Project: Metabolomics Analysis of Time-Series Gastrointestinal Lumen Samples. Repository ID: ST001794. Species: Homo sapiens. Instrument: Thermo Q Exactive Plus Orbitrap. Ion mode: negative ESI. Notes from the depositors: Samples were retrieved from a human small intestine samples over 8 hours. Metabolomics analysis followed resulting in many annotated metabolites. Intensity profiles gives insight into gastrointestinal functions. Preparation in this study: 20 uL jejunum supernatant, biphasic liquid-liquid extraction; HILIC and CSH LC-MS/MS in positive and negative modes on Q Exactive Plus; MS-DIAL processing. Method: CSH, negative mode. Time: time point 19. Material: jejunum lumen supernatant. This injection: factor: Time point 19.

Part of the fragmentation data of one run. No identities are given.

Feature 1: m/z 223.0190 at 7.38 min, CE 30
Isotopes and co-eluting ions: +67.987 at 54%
M/Z  rel_int %
141.015  100
99.005  4
201.165  4

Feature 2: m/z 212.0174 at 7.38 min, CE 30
M/Z  rel_int %
148.112  100
146.096  51
141.000  36
92.049  32
136.042  21
156.011  20
134.027  5

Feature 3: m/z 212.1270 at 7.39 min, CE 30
M/Z  rel_int %
148.112  100
146.096  51
92.049  34
141.000  32
136.042  27
156.011  22
134.027  7
93.033  5

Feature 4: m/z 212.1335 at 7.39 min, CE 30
M/Z  rel_int %
148.112  100
146.096  45
141.000  34
92.049  31
136.042  23
156.011  21
134.027  4

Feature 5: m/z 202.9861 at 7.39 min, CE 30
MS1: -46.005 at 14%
M/Z  rel_int %
174.991  100
160.975  38
202.986  32
100.102  5

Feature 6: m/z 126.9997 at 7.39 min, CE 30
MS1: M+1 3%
M/Z  rel_int %
70.810  100
71.849  88
102.738  86
105.733  84

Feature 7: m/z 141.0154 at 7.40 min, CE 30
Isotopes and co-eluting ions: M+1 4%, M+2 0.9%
M/Z  rel_int %
74.768  100
74.172  87
135.024  85
82.944  83

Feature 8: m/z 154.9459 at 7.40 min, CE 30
M/Z  rel_int %
154.946  100
72.991  7
77.977  1
124.097  1
79.955  1

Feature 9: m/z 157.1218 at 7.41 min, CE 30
M/Z  rel_int %
157.122  100
113.925  78
98.938  19
75.007  15
93.052  9
89.023  5

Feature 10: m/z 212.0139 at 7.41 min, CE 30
M/Z  rel_int %
148.112  100
146.096  49
141.000  35
92.049  32
156.011  24
136.042  23
212.011  7

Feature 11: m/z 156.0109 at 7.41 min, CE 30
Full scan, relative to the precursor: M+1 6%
M/Z  rel_int %
156.011  100
92.049  48
78.972  2

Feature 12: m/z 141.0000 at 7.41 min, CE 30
M/Z  rel_int %
91.419  100
111.627  88

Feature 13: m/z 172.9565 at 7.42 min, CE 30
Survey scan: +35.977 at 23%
M/Z  rel_int %
154.946  100
172.956  21

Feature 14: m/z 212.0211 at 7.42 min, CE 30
M/Z  rel_int %
148.112  100
146.096  52
92.049  33
141.000  31
156.011  25
136.042  24
212.025  11
134.027  5

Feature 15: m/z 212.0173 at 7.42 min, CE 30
M/Z  rel_int %
148.112  100
146.096  47
141.000  34
92.049  31
136.042  24
156.011  20
134.027  6

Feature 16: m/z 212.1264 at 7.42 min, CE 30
M/Z  rel_int %
148.112  100
146.096  49
141.000  34
92.049  34
136.042  23
156.011  21
212.123  11

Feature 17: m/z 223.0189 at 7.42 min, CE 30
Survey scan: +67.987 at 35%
M/Z  rel_int %
141.015  100

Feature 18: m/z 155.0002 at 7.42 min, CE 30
M/Z  rel_int %
72.992  100
91.633  13

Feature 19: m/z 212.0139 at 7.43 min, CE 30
M/Z  rel_int %
148.112  100
146.096  48
141.000  37
92.049  31
136.042  24
156.011  22

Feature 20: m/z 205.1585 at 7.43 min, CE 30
M/Z  rel_int %
205.158  100
202.997  2
113.595  2
143.469  2
104.396  2

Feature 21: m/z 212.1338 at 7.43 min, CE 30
M/Z  rel_int %
148.112  100
146.096  51
141.000  33
92.049  32
156.011  23
136.042  22
134.026  5

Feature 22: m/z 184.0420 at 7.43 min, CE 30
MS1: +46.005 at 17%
M/Z  rel_int %
184.042  100
166.032  10
76.968  4
94.979  3

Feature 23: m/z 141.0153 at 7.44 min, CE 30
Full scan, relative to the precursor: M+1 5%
M/Z  rel_int %
96.054  100
74.772  96
94.279  96
75.860  94

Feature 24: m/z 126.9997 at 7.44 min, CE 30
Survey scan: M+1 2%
M/Z  rel_int %
94.890  100
95.133  94
106.083  90

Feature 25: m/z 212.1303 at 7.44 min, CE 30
M/Z  rel_int %
148.112  100
146.096  50
141.000  35
92.049  31
156.011  25
136.042  24
134.027  6

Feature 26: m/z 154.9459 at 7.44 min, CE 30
M/Z  rel_int %
154.946  100
72.991  6
98.158  1
89.134  1

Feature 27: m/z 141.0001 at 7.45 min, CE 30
M/Z  rel_int %
138.731  100
78.283  87

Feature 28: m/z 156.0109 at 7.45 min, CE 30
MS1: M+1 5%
M/Z  rel_int %
156.011  100
92.049  46
79.979  3
78.972  3

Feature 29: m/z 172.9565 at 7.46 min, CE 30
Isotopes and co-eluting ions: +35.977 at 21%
M/Z  rel_int %
154.946  100
172.957  20

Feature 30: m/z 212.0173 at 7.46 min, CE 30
M/Z  rel_int %
148.112  100
146.096  49
141.000  33
92.049  32
136.042  24
156.011  23
134.027  5
